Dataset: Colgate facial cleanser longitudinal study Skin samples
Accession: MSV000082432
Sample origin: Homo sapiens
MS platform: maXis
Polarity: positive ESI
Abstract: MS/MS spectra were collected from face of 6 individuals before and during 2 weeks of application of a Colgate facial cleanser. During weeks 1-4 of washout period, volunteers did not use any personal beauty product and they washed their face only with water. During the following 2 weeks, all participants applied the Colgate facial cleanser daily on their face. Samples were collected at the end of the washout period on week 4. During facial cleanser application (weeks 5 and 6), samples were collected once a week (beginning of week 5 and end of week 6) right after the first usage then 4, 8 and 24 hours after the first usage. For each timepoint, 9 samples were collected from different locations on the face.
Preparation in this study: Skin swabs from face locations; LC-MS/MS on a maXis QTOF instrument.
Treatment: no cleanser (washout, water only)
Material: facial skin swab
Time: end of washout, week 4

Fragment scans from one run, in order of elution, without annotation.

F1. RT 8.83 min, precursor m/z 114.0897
83.0599 125
114.0895 999

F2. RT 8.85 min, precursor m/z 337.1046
111.0735 18
121.0992 58
123.0393 36
138.0615 42
145.1021 59
149.1376 45
191.1376 9
197.1312 47
209.1916 50
225.1189 28
233.2255 35
247.1676 48
263.2023 25
292.1148 26
292.2463 40
301.2782 35
303.3125 35
318.1851 54
319.2901 26
320.0659 18
321.3155 140
335.1345 37
335.1812 102
335.2274 45
337.1048 999

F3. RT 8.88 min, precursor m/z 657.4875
89.0583 52
101.0769 88
103.0705 48
115.1120 75
141.1624 45
185.1470 55
227.1955 52
256.1324 47
259.1686 53
259.2001 51
261.1521 47
279.1189 53
365.1902 64
371.1750 80
375.2023 45
395.3649 45
399.2222 82
402.2575 49
403.2438 110
411.3619 45
419.2220 57
421.3447 50
450.2881 46
508.3542 51
621.4293 46
654.5488 76
655.4732 97
657.4862 999

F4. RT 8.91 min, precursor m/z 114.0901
97.0203 176
114.0892 999

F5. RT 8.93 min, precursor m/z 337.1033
97.0969 84
111.0737 40
125.1333 102
138.0893 75
141.1695 100
160.9751 27
163.0633 94
163.1451 84
165.0521 63
167.1437 45
213.1430 60
222.1511 75
268.1219 88
283.1681 84
318.2103 60
321.2569 96
335.1726 46
337.1053 999

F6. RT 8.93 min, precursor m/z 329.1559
125.0570 132
193.1256 239
197.0777 389
199.1104 102
207.1224 174
271.0653 245
275.1294 176
307.2051 147
312.1559 185
313.9821 54
327.2301 117
329.1557 999

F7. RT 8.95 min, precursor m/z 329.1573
142.1016 219
165.0836 173
181.0821 226
183.0590 205
197.0780 191
237.1502 92
239.0853 311
245.1526 212
269.0269 71
269.1310 251
282.2919 106
311.3084 173
327.2477 138
329.1552 999

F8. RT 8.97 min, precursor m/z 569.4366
117.0876 36
137.1331 29
173.1197 47
185.1488 36
191.1811 43
221.1437 45
241.1125 33
249.1816 27
257.1603 34
285.2037 21
295.2256 25
299.1526 41
304.0792 30
409.3380 26
417.2712 24
429.1711 25
439.3344 30
457.2570 25
466.2127 27
479.2715 31
534.4923 31
552.5052 39
553.4553 22
566.4465 24
566.5201 34
566.5624 37
567.3348 30
569.4357 999

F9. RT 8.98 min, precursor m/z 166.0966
125.0792 103
166.0972 999

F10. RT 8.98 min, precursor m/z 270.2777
155.0689 180
169.1189 62
191.1400 73
193.1190 149
197.0744 104
229.2069 112
230.1391 152
235.2074 202
251.1973 123
253.2066 163
270.2753 999

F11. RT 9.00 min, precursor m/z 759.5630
87.0448 184
97.0754 87
99.0857 110
133.0827 86
157.1194 132
197.1349 98
219.2043 108
235.1257 107
251.1184 138
256.1162 114
258.1014 85
261.7054 85
277.1490 120
345.2052 95
365.2023 104
375.2217 95
376.2409 96
397.1808 111
423.2951 87
445.2909 111
475.2226 99
501.2787 101
627.4472 99
736.5019 86
743.5380 105
756.5767 125
757.5544 224
759.5542 999

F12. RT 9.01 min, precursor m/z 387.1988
101.0722 206
115.0891 108
141.0954 138
176.9858 182
221.1686 136
223.0994 168
237.1038 119
238.1152 133
259.0978 140
259.2444 101
275.1417 112
283.1560 91
297.0869 164
315.0721 117
316.1659 164
329.0137 89
341.1968 119
344.2214 98
351.1790 91
367.3755 77
368.2681 101
370.0836 159
385.1755 96
385.2354 96
385.2598 166
385.3439 150
385.3893 227
387.1960 999

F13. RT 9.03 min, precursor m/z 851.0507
111.1154 34
207.1153 38
236.9604 73
245.9310 34
247.1190 39
247.9362 56
257.9672 46
265.1769 35
298.9325 38
299.9287 40
317.9363 71
319.9254 48
359.9482 36
451.9563 53
453.2467 34
453.9215 42
543.9599 69
544.9712 39
563.9657 36
621.4091 37
655.9962 38
675.9852 103
693.9935 53
807.9989 999
809.0042 159
810.0142 52
847.5960 206
848.6106 105

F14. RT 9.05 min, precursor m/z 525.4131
125.1295 65
131.0829 80
133.1081 82
139.1088 99
143.1002 67
165.0915 69
181.1291 106
182.1286 62
224.2384 118
235.0866 67
236.2392 123
237.2425 175
238.2647 73
250.2569 129
251.2043 85
264.2695 121
277.1714 105
291.2103 86
300.2857 71
490.4619 80
508.4666 431
509.4644 86
509.4948 121
510.4862 102
522.5851 68
523.2491 78
523.3220 73
525.4115 999

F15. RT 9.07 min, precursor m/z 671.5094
117.0900 32
151.0998 40
153.1246 33
172.1405 39
173.1556 32
175.1334 51
183.1406 38
221.1241 33
223.1301 37
231.1583 38
233.1724 104
293.2880 35
313.2047 37
313.2753 42
320.0342 60
329.1518 38
339.2951 33
341.0189 31
349.2625 39
415.2625 49
511.3879 33
599.4209 49
625.4739 38
653.5100 33
669.3406 39
669.4637 58
669.5261 95
671.5079 999

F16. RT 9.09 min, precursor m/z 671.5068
101.0945 21
109.0999 35
117.0920 56
133.0820 25
157.0912 22
175.1397 26
179.1022 41
191.1312 29
234.0991 30
261.1462 29
261.1683 31
279.1198 28
291.2185 66
293.1363 22
314.1909 24
347.2270 22
350.2541 24
364.2648 25
371.2487 23
375.2640 22
417.2253 35
427.3959 21
431.0811 28
443.2950 22
499.3703 22
529.3264 23
669.4962 25
671.5060 999

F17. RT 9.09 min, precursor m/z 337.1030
95.0507 151
121.0969 97
209.1942 75
212.2108 91
243.1490 84
279.1254 71
319.2329 67
335.1105 81
335.2220 164
337.1055 999

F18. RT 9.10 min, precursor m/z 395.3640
81.0691 170
97.1000 333
108.0897 184
133.0970 156
135.1110 153
145.1028 281
159.1132 163
165.0857 184
168.1125 208
173.1287 170
179.0722 194
179.1747 219
181.0784 194
193.0845 198
203.1795 156
237.1426 246
253.1914 160
257.1189 149
279.1546 160
293.1788 166
317.2608 236
319.2314 173
337.1927 260
359.2192 194
375.2223 198
375.4192 163
393.2039 184
395.3609 999

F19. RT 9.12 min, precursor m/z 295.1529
109.0695 192
138.0659 107
169.0435 203
185.0801 128
195.0949 183
206.1573 139
207.1694 131
221.1164 168
233.1230 160
237.1059 357
255.1263 142
259.2179 113
266.8193 41
276.2011 107
277.1331 84
277.1679 107
283.0216 221
293.2111 212
295.1505 999

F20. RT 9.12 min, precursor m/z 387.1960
78.9654 48
97.0643 179
101.0701 174
164.0833 134
165.0891 185
179.1042 123
209.1096 134
219.1388 123
225.0376 142
250.9931 102
255.1116 279
267.0069 139
289.1433 134
299.0593 131
312.1476 134
329.1755 104
339.3459 110
339.9283 64
340.7036 86
341.1062 62
341.1880 99
369.3885 110
377.1280 29
385.3066 163
387.2014 999

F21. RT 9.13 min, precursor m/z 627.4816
81.0331 17
99.0807 15
115.0728 24
142.0444 14
170.1205 14
173.1509 153
175.1328 64
183.0675 17
188.1312 14
203.1814 16
209.1290 15
231.1923 30
233.1721 39
243.1836 15
251.1997 24
278.2082 17
281.1353 15
291.2119 33
338.1481 16
347.2850 14
373.1106 16
391.3345 19
399.2638 21
503.3559 15
523.4239 16
624.4946 30
625.5049 47
627.4807 999

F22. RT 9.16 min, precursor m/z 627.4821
99.0836 129
117.0927 71
123.0418 106
123.1155 90
141.1210 71
143.1024 85
170.1160 201
173.1537 107
174.1611 87
175.1286 81
177.1358 97
191.1829 108
214.1503 73
231.1967 97
233.1737 197
233.2153 71
257.1222 90
261.1679 87
275.2772 78
289.1727 85
295.1535 75
313.1703 70
322.2832 88
333.0080 71
375.2249 73
411.3661 125
429.2809 136
627.4818 999

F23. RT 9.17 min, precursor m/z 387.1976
98.9800 115
127.0770 104
137.0663 125
137.1321 82
174.9918 88
183.0634 73
195.1075 59
209.1196 57
223.0709 129
241.2319 34
246.0459 95
250.9950 68
269.1515 93
283.1158 57
299.0557 63
309.2015 152
325.1230 86
328.3148 81
329.0043 93
338.3354 72
369.3521 64
385.1810 68
385.2596 356
387.1947 999

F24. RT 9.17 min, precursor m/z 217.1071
97.5718 47
181.1283 153
217.1056 999

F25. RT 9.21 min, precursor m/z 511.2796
101.0667 214
109.1032 163
113.1342 148
117.0879 203
124.1194 110
142.9362 999
171.1755 163
175.1329 165
177.1123 126
193.1194 220
196.1421 123
207.1232 110
211.1383 154
222.0944 135
228.1950 115
233.1640 119
242.2183 112
254.2424 126
263.2032 150
281.2506 152
282.2718 148
298.2978 110
299.2374 128
363.2554 119
365.3101 115
466.3895 126
509.2398 132
511.2756 199

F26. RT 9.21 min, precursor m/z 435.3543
97.1008 133
98.0721 33
98.9849 999
109.0999 92
124.0843 180
157.1205 98
179.1386 102
188.1003 128
213.0934 35
226.1187 181
229.1501 126
241.2173 137
243.1096 96
263.2094 148
269.0364 72
269.1283 80
325.0879 65
337.2967 152
338.2032 92
372.3171 115
415.2747 89
416.4033 70
433.2983 166

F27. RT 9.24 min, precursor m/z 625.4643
117.0897 44
204.9740 26
233.1734 49
243.9402 25
246.9962 24
248.9112 29
267.9413 23
268.9813 24
288.9464 29
289.9437 32
290.9292 25
309.9503 30
329.9579 33
393.9741 41
413.9796 59
455.9821 25
457.9874 26
475.9895 39
478.0008 66
478.9897 25
540.0024 65
541.0096 25
558.0170 27
559.0553 24
591.4936 32
622.0290 999
623.0325 492
625.4671 475

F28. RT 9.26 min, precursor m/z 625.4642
89.0584 35
181.9438 42
227.9145 34
243.9326 54
245.9370 35
246.9147 38
267.9419 66
289.9510 36
290.9193 30
292.9244 42
309.2732 33
311.9403 43
314.3076 53
351.9667 61
372.9518 30
391.9720 34
393.9647 47
395.9639 53
413.9707 32
415.9672 49
476.9800 34
477.0093 39
477.9869 48
540.9969 36
622.0267 999
622.4260 31
623.0328 713
625.4583 134

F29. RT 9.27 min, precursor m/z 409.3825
95.0857 251
97.1050 159
105.0700 171
109.1008 340
124.0879 256
133.0984 130
149.1379 179
155.1042 232
171.1171 309
173.1288 232
176.1568 140
185.1317 147
189.1636 159
197.1519 198
199.1460 200
267.2084 205
270.2307 157
271.0619 135
271.2396 273
325.2929 154
327.3125 145
340.0918 145
354.3220 166
367.3413 147
373.2375 174
375.2776 154
407.3258 133
409.3864 999

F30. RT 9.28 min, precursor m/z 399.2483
98.0749 43
116.0619 174
124.0839 328
192.1427 154
193.1965 134
199.0753 542
204.0828 71
206.9810 163
213.1088 154
235.2092 194
251.1275 117
261.1578 100
267.1089 140
299.1329 154
299.1679 265
307.1938 160
324.1491 185
337.1971 245
383.1790 114
397.1768 177
399.2425 999

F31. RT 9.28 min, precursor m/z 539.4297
81.0357 126
101.0613 200
157.1163 121
197.0816 177
203.1292 126
204.1293 164
250.2536 258
282.2753 218
283.0995 154
286.0048 144
299.2494 109
304.3499 116
309.2817 124
327.1978 119
356.0715 238
357.0669 223
358.0770 139
372.1090 131
377.2488 124
419.3965 116
449.3125 154
479.4819 121
483.3807 172
505.4294 114
519.4949 131
522.4775 131
536.4047 106
539.4221 999

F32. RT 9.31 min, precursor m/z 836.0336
81.0323 195
116.0790 133
117.0941 387
175.1310 133
177.1173 161
219.1316 143
233.1812 137
255.2294 167
270.2478 147
281.0530 145
283.2655 173
287.2057 145
298.9342 141
299.9229 151
312.2883 125
319.9386 129
320.9312 131
343.2045 155
350.2770 129
351.3298 135
388.9968 207
389.2740 139
465.3504 147
563.3749 167
675.9774 187
808.0044 810
833.6356 163
836.0297 999

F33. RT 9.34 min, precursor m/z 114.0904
113.0600 97
114.0919 999

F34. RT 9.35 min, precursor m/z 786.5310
87.0415 87
102.1014 51
117.0886 69
123.0934 106
124.0868 999
125.0872 117
143.1090 41
173.1600 47
175.1325 110
215.1575 43
231.1896 42
327.0776 151
356.0692 48
383.1407 129
439.2029 410
495.2646 244
496.2657 115
497.2649 75
551.3259 124
552.3271 149
607.3928 245
608.3929 53
663.4506 875
664.2512 43
664.4512 255
665.4655 90
784.5756 87
786.5256 241

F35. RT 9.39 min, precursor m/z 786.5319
124.0869 657
125.0865 151
131.0717 158
163.1487 87
173.1212 83
176.1369 87
177.1124 94
181.2213 97
231.1608 117
251.0476 141
251.1921 116
291.2278 228
301.1812 99
327.0728 97
385.1462 112
439.2046 317
477.3184 83
495.2775 104
505.0380 95
531.3312 83
532.3600 90
551.3331 177
552.3287 87
608.3826 106
663.4543 999
664.4562 322
665.4652 218
783.5606 158

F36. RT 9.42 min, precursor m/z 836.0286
87.0402 270
115.0751 220
117.0923 445
118.0965 137
157.1199 196
173.1228 208
173.1569 159
217.1845 196
227.2058 178
231.2025 133
233.1803 133
243.2021 166
267.2651 147
279.1699 163
281.2465 149
281.9556 156
283.1755 130
291.2161 341
316.6994 166
335.2972 154
359.9489 199
407.3032 128
431.9396 140
451.9583 154
531.3259 130
662.8176 130
808.0040 999
833.6210 372

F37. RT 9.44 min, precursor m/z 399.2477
95.0893 114
102.1293 408
124.0827 241
143.0132 421
149.0629 276
165.0907 210
183.0545 324
187.1537 245
199.0674 105
203.0255 175
205.1037 210
205.1730 346
211.1244 272
254.1370 149
259.1712 302
299.1604 999
303.2329 188
309.1960 215
345.1859 166
364.7857 53
380.2480 184
381.2405 193
396.4223 162
397.1974 245
397.3394 259
397.3684 158
397.4211 298
399.2428 776

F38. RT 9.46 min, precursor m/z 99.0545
98.0710 125
99.0539 999
99.0830 205

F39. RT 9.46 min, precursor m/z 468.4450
97.0656 86
124.0899 115
133.0909 59
145.1044 68
177.8834 81
185.1515 84
195.1290 98
198.1861 110
225.1133 76
226.2164 999
227.2234 241
244.2320 681
245.2474 101
272.2485 56
273.1545 101
273.2631 107
295.1195 100
297.1817 76
302.0541 79
308.8051 81
373.3059 84
379.3111 87
449.2326 101
449.4469 96
450.3363 56
466.3018 75
466.4508 86
468.4437 120

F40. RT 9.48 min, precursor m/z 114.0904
113.0502 100
113.1063 108
114.0897 999

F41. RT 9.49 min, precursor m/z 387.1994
98.9850 190
153.1228 153
174.9910 220
195.1006 170
223.0743 53
229.1426 120
237.1531 107
249.1490 216
283.1730 180
291.1876 280
299.0630 40
303.1397 123
327.0117 226
331.0037 110
341.1906 77
348.9843 133
349.2411 117
355.0808 223
385.1758 143
385.2446 216
387.1965 999

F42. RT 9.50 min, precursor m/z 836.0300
88.0474 117
99.1210 110
103.1018 123
115.0783 113
123.0417 83
157.0943 97
163.1516 100
197.1116 110
207.2125 92
253.1847 113
255.2239 83
263.1808 95
278.1940 117
281.2497 83
283.2565 112
307.2061 112
309.2774 82
311.2183 83
319.9369 190
346.2649 113
359.2030 93
410.2247 87
524.3262 105
541.4092 88
675.9667 102
808.0076 515
808.9989 155
836.0303 999

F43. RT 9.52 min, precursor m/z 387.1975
96.9308 69
97.0656 183
119.0457 102
155.0703 149
167.0489 136
174.9921 240
177.1086 181
183.0942 129
189.0829 201
227.0213 99
245.1517 67
250.9941 124
253.1328 94
309.2017 84
327.0194 134
347.0589 94
385.2082 94
385.2664 166
387.1978 999

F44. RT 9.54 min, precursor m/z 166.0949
123.0779 102
124.0872 190
149.0288 179
166.0974 999

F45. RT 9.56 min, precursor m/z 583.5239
87.0417 61
117.0931 65
145.0890 59
149.1280 60
163.1499 86
171.1370 66
175.1387 119
179.1021 79
181.0861 79
209.1138 73
211.0938 68
221.1394 59
247.2398 108
248.2431 66
249.1815 58
265.2521 431
266.2535 207
279.1278 68
283.2625 999
284.2628 123
311.2884 66
341.1379 75
431.2510 67
477.3902 63
487.3786 61
547.5316 79
566.5278 59
580.4548 62

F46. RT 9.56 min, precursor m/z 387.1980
97.0650 280
164.1143 54
169.0956 61
171.0977 99
205.0836 106
211.1276 87
223.0574 139
224.0723 92
247.8735 31
253.1822 119
254.2199 92
255.2352 78
291.2418 69
293.1679 83
299.0607 73
313.2386 38
340.3451 67
341.2058 66
352.2111 123
367.2411 121
369.2364 73
382.2235 31
385.1862 62
385.2581 161
385.2983 300
387.1995 999

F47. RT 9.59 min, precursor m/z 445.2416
124.0809 81
135.0798 241
142.0910 97
169.0789 208
226.0484 200
255.1648 157
271.1544 133
279.0919 160
295.1688 95
295.2213 130
312.1835 154
327.2484 54
341.0123 100
342.0192 68
359.0294 141
359.1970 87
361.0264 187
369.3722 32
373.1577 152
384.1440 84
385.2226 219
399.2432 176
429.0869 471
431.0958 108
433.4146 32
443.2959 230
443.3407 265
445.2409 999

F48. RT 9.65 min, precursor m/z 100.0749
98.9815 89
99.0819 165
100.0742 999
100.1109 280

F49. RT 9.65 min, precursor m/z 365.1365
145.0623 226
147.1116 194
151.1503 122
159.1124 96
163.1144 167
193.0880 149
213.1548 178
249.1937 106
277.1370 146
305.1669 69
317.1698 85
323.2915 218
331.1810 162
347.1778 135
347.2206 181
362.6808 37
363.1656 159
365.1389 999

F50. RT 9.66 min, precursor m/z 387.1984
98.0682 116
101.0612 225
123.0820 229
149.0456 213
155.1041 72
157.0847 216
174.9872 194
185.1321 229
220.1459 110
223.0592 241
227.1779 122
233.1415 50
237.1078 263
293.2392 175
297.1144 56
309.2196 182
312.0521 185
327.0170 128
329.0010 179
338.3375 153
369.3444 113
381.2532 47
384.1445 85
385.1746 175
385.2195 160
385.2688 219
385.3590 119
387.1974 999

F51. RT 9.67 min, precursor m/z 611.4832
124.0904 21
164.9175 24
166.0914 25
202.1081 24
216.1557 26
221.0795 25
230.2085 32
239.2022 21
273.2077 23
281.0550 21
281.2411 30
282.2752 31
285.2623 21
286.0055 21
295.2564 21
299.0603 57
312.2664 21
319.1800 19
329.1590 23
371.1052 51
405.3188 21
431.2499 22
438.7864 31
439.3742 22
533.4009 25
608.4879 31
609.4644 20
611.4849 999
